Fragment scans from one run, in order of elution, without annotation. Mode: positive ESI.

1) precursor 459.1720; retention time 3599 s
72.9170 25
91.0521 29
149.0400 98
150.0000 39
167.0600 44
168.0481 30
221.1060 29
222.1480 52
223.7681 10
224.9950 100
226.0190 88
227.0450 20
228.0290 11
239.0390 74
240.0930 75
280.9781 17
281.9411 20
296.2870 16
299.0800 68
300.0550 79
370.2640 11
442.1090 13

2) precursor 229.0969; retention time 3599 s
55.0060 10
57.0280 3
67.0040 3
69.0711 16
72.9980 3
83.0501 5
88.0290 6
95.0270 5
96.9221 3
98.9901 2
100.0670 100
105.0460 4
107.9560 21
109.0200 3
114.0861 11
114.9670 11
151.0810 3
211.0650 2

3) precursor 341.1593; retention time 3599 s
55.0230 11
56.9180 10
72.9970 52
75.0181 15
81.0451 10
90.9940 62
92.9680 12
98.9451 23
100.0850 14
104.9640 60
142.9530 8
145.1420 13
163.0841 100
202.1910 49
219.8030 11
220.1241 95
241.0920 9
285.1560 10
300.8781 11
325.3810 9
326.7800 10
327.1750 15

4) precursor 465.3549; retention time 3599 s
72.9880 17
85.9311 10
91.0780 13
149.0371 6
168.0080 6
173.0171 12
177.1410 7
227.0680 7
283.0060 9
294.1880 6
337.1081 11
343.0150 8
343.8701 19
346.1890 7
358.9170 8
359.8860 35
360.7511 13
361.0630 15
362.1180 100
370.3140 6
378.3501 6
432.1610 40

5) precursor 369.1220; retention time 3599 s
70.9921 17
72.9740 66
73.9660 20
91.0270 80
92.0530 18
101.0551 27
102.0640 12
111.0381 56
112.0520 21
128.9921 85
130.0020 25
147.0420 36
147.9590 12
148.9360 17
166.9470 13
168.0421 11
269.8020 13
284.9360 39
285.9510 100
300.0460 15
302.0821 24
356.0610 61

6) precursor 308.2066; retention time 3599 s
56.9660 33
58.9150 49
69.0241 8
73.0370 29
91.0090 13
97.0700 8
101.1200 100
105.0770 8
112.0680 8
116.9400 10
120.9340 24
122.0000 39
124.9850 15
129.1040 20
136.1440 8
166.9120 19
203.1521 13
249.0661 11
255.1491 8
266.9201 10
276.1410 12
289.7990 8

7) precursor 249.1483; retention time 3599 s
57.0701 29
58.9830 20
68.9920 8
81.0730 13
83.0080 9
86.0340 9
97.0310 10
105.0570 8
109.0670 11
118.0660 29
133.0041 22
136.9740 17
146.9870 9
158.9440 17
160.0291 13
161.0560 63
189.1840 14
193.1680 50
202.9650 14
207.0100 7
213.0351 9
249.1521 100

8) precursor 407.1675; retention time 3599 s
56.9521 41
83.0381 39
121.0941 69
185.1380 36
187.9491 40
202.8881 38
221.8640 41
223.1830 44
224.1511 39
225.0361 51
227.0291 47
251.0980 67
264.8950 37
287.1060 56
292.8150 36
328.8520 73
336.0610 35
347.2590 40
353.8170 38
361.6650 36
379.1260 60
389.3840 100

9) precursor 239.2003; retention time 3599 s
57.0110 10
58.8881 6
70.9810 5
81.0030 5
83.0000 5
88.9921 17
91.0680 44
95.0670 4
104.9840 21
109.1371 7
118.9631 6
123.0440 8
137.1281 4
148.8490 6
161.1370 7
162.9831 5
165.0880 3
167.0530 4
192.8981 4
211.1291 4
221.1360 100
222.0690 7

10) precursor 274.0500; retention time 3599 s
68.9800 20
70.9641 35
95.0610 21
96.9881 31
109.0940 28
122.0951 34
132.0700 17
136.1080 25
144.0721 20
165.0690 21
180.9691 22
184.8570 17
189.0931 53
192.0581 36
196.0640 16
202.1400 100
214.1151 34
215.0560 36
220.0080 97
238.9160 16
246.1830 31
257.0660 32

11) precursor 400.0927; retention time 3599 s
56.9420 89
58.0860 31
66.9200 41
84.0980 29
85.9800 39
99.0870 36
101.0611 100
102.0821 72
111.0590 81
111.9531 40
190.7790 29
199.0600 56
199.9061 39
243.8740 28
254.9910 35
256.2171 29
258.8460 78
259.2400 31
300.2670 57
312.3370 31
354.0981 32
381.9890 77

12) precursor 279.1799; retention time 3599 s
57.0660 22
69.0440 16
71.0860 16
73.0171 42
81.0791 12
83.0170 15
91.0971 50
97.0220 25
104.9681 10
111.0341 16
131.0631 9
149.1160 13
150.0420 18
151.0000 25
164.9771 8
192.8271 7
209.0550 9
225.1100 8
228.9351 13
263.2760 13
265.0410 48
266.8620 100

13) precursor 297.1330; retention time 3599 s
54.9990 23
56.9801 12
69.0611 17
72.0611 14
72.9930 44
73.9761 17
81.0310 12
85.0680 13
87.9880 24
90.9890 35
99.0080 30
182.2191 23
226.0990 55
226.8250 31
227.1270 40
227.9880 100
229.9950 12
267.8711 16
270.0731 22
280.1770 19
282.0700 17
284.1190 16

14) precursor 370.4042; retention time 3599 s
57.0000 3
71.0270 3
72.9210 8
90.9300 7
95.0070 3
99.0760 3
101.0650 2
149.0240 78
149.9740 50
167.0330 46
168.1080 41
225.0131 5
225.8761 4
281.0230 9
281.9691 17
283.0741 3
284.1480 4
286.0280 3
298.9320 28
299.9630 100
327.1871 5
328.0670 26

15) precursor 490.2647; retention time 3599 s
86.0750 16
91.1000 14
94.9840 8
99.0720 100
119.0680 15
142.8370 8
166.9390 14
212.1980 11
244.0791 10
271.7370 19
272.0941 9
273.3361 12
282.2570 11
303.9701 13
371.3280 8
373.9450 12
402.0621 16
418.7230 14
419.1040 13
419.9380 31
425.9880 12
462.0310 16

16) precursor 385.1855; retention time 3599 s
73.0251 20
74.0110 7
90.9530 19
99.0350 9
148.9660 17
149.9440 15
166.9621 23
168.0220 9
219.0920 7
221.0981 35
222.1001 37
225.0000 88
226.0060 100
227.0121 12
227.8560 8
239.0730 35
240.0750 42
245.1100 17
296.0460 19
299.0940 12
300.0591 30
327.1020 8

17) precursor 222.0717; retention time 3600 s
73.0640 99
74.0340 50
74.8830 3
86.9370 6
88.1080 3
91.0640 100
92.0100 59
92.9761 2
95.0770 4
96.1020 4
106.0280 2
148.1080 3
152.0050 2
162.0060 3
166.0460 2
180.1010 4
202.1331 2
204.0530 36
207.9760 5

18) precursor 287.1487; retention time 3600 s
56.9580 33
62.9070 29
68.9620 84
71.0130 13
73.0051 14
83.0411 27
85.0490 15
99.1281 100
109.0960 14
111.0871 77
121.1281 29
125.1150 29
160.8580 33
161.8641 27
162.9710 14
171.1100 22
174.7850 18
175.0990 14
227.1430 21
231.1800 12
268.8890 22
270.8260 18

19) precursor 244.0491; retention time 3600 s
54.9201 100
57.0070 5
58.0280 6
72.9320 29
84.9600 13
111.9740 14
113.1280 7
121.1050 11
122.9820 7
129.9750 9
131.9620 11
141.0820 11
158.1211 7
159.8710 61
162.1670 9
163.1771 8
170.0310 8
187.9390 9
216.0320 8
226.1350 27
227.2350 6
232.0011 5

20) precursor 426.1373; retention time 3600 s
71.0191 8
84.9291 6
101.0171 18
161.0110 4
174.0350 6
204.8841 7
210.1561 19
226.0130 7
228.9790 100
237.7460 4
270.9891 92
288.7681 11
293.7591 5
321.8580 8
326.2620 7
331.8381 5
336.0260 7
348.8701 26
349.1960 4
367.9440 5
382.6551 5
408.0870 6

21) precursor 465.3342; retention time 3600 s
57.0221 8
72.9540 9
73.9080 7
91.0360 11
126.9160 6
149.0450 8
202.2000 6
213.9191 6
223.0181 7
225.0690 8
343.8390 10
359.8800 14
360.2150 7
360.8940 27
361.9890 60
368.9261 8
392.0970 5
431.9440 26
432.2830 26
446.8670 6
448.0800 6
465.3281 100

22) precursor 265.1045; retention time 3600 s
54.9470 32
56.8960 67
58.9660 52
73.0191 42
81.0850 81
83.0080 23
94.9970 42
105.1320 26
108.9790 37
121.0921 33
123.0811 25
139.1301 31
144.9370 33
146.8091 22
149.0190 100
158.9601 58
163.2090 28
177.1400 70
186.9781 27
223.0221 46
229.2330 24
247.0490 78

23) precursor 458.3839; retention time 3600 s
56.9020 10
70.8951 4
88.0451 9
109.1380 17
127.1260 100
149.0311 5
153.0401 14
156.9641 3
181.0491 31
199.0881 22
203.1111 45
217.2760 3
238.1680 4
277.7830 5
279.8340 4
308.0730 5
315.2171 4
326.2590 5
398.1181 7
413.0420 4
423.2491 10
427.4221 8

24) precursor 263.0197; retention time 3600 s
56.9590 100
71.0841 44
81.0420 30
82.9650 34
93.0281 41
95.0510 78
105.0980 76
121.1490 56
121.9930 30
123.0320 58
133.0130 31
144.9231 51
147.1461 49
151.1141 28
160.9441 47
161.8951 28
162.9180 41
171.1100 57
215.2420 32
217.0390 35
218.8820 30
245.2380 88

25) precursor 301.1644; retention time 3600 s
54.9751 27
56.9200 34
69.0620 22
71.0350 27
94.9690 50
97.0230 26
99.0301 18
109.0301 38
110.9801 18
112.9820 18
133.1631 28
203.1460 16
214.9761 30
216.0310 51
218.8861 22
222.9331 15
242.0311 69
247.0821 23
255.0521 49
257.1380 15
283.0591 100
285.2690 21

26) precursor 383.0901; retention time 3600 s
64.9760 28
95.0930 19
123.0710 31
148.9780 31
153.0950 19
169.1891 24
179.1631 38
202.7980 26
209.8680 18
214.2460 32
221.0070 20
241.9941 35
251.2220 22
259.8390 36
267.0610 18
278.9140 39
291.0321 55
323.1671 57
327.1370 100
337.3630 21
355.2771 33
364.9191 65

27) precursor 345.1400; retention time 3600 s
56.9220 13
81.0220 15
84.0271 13
97.0700 16
98.9691 100
107.9831 55
109.1041 13
113.0530 16
115.0850 13
122.9360 14
136.9651 14
147.9400 13
148.9300 31
202.9581 14
215.1941 13
229.1660 28
234.2170 18
246.1521 21
260.9220 18
268.1490 15
300.1480 30
318.0820 19

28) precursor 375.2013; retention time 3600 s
54.9000 23
73.0750 40
87.0711 24
91.1111 58
92.9060 55
98.9840 91
108.9771 26
129.1510 23
149.0830 25
152.9760 37
171.0550 34
203.1800 23
214.8820 30
217.1761 46
219.0040 30
229.1001 27
253.0480 37
301.0540 24
303.0370 25
311.0810 35
357.1080 100
358.9951 37

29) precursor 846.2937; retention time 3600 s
112.0111 16
160.8770 12
167.1751 14
183.9170 21
205.8770 13
221.1080 32
224.8560 19
225.1711 15
239.1640 100
240.8920 13
248.7870 13
295.2270 21
298.7101 37
299.0500 54
466.2630 19
503.5910 15
592.1680 17
628.9440 15
692.9600 13
754.1790 22
814.9400 14
828.2980 16

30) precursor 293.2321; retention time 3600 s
57.0091 17
59.0090 11
69.0060 6
70.9131 10
95.0850 7
101.1171 100
123.0611 15
131.1520 5
137.1171 6
143.1170 6
148.9830 18
150.9451 4
161.0571 6
162.9421 8
181.0580 6
189.1790 5
201.1401 8
201.9990 6
209.0581 7
219.2010 7
236.9921 6
275.0941 13

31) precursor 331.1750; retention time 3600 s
54.9860 4
57.9860 4
69.0070 12
87.9990 5
91.1110 4
98.9650 26
100.1020 9
107.9731 17
123.0890 9
138.9980 4
141.9740 6
149.0060 100
153.0900 5
225.0120 5
228.8820 5
229.8820 5
239.1230 9
240.9000 9
259.8061 6
270.1980 6
272.1931 10
286.0061 4

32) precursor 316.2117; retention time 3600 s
56.9271 33
68.8790 15
71.0521 18
87.0491 28
87.9700 16
90.9700 24
97.0050 24
102.1090 41
109.1050 17
110.9830 15
123.1080 22
139.9910 32
149.1651 30
150.1151 32
176.0140 18
216.0720 15
226.0931 26
226.9870 24
228.0791 24
257.0491 16
260.1041 33
316.2120 100

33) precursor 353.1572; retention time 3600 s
56.9630 48
58.9890 16
69.0130 9
70.8870 22
98.9950 100
100.1380 24
111.1160 18
115.8831 11
134.9521 13
136.0841 8
151.0330 9
192.9601 11
209.1391 15
211.0941 10
222.9100 13
237.1010 20
265.1200 22
283.0540 9
309.3530 9
325.1380 11
334.9240 12
335.2950 15

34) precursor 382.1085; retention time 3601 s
57.0121 34
100.9500 66
108.0991 52
125.0420 35
143.8351 33
153.0510 32
157.2020 31
210.1120 100
224.8981 31
239.1950 34
240.9200 73
245.8431 37
253.3150 45
263.9750 40
270.2480 42
291.7861 48
294.1240 50
319.0390 33
321.8641 99
325.7691 51
359.2620 34
364.3271 63

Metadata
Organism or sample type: Homo sapiens
Mass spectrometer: Orbitrap Eclipse
This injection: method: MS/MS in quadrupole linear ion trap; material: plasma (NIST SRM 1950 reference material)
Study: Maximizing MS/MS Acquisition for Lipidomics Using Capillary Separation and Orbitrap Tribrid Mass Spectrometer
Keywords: lipidomics, nanoLC, tribrid instrument
Repository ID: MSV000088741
